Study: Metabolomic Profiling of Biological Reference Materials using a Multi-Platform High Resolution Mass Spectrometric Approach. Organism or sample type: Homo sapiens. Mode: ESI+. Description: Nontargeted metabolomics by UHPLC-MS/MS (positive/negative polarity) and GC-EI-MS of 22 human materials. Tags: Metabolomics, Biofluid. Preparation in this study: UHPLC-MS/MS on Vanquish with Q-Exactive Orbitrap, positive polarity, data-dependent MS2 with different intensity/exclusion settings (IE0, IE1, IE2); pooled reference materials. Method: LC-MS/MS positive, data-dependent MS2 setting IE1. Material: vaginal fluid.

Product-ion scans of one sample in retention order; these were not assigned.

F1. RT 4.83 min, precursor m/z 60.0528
large: 60.045,60.053,60.081. small: 59.930.

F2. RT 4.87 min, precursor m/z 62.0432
large: 62.043. small: 53.344.

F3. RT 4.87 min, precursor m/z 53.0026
large: 53.003. small: 50.016,51.023.

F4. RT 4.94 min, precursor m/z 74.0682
large: 56.050,56.058,74.068. small: 54.042,55.935,57.034,57.045,62.010.

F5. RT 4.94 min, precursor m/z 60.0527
large: 60.053. small: 54.006,56.078.

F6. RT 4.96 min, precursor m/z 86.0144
large: 53.003,69.070. small: 57.058.

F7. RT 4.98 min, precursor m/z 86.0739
large: 53.003,57.058,69.070.

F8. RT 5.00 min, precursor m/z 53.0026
large: 53.003. small: 50.015,51.023.

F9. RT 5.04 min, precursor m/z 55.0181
large: 53.003,53.039. small: 51.023,55.018.

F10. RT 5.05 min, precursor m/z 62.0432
large: 62.043. small: 57.602.

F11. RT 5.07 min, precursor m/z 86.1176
large: 53.003,69.033,69.070. small: 58.066.

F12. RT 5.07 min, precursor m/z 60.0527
large: 60.053. small: 53.989,54.006.
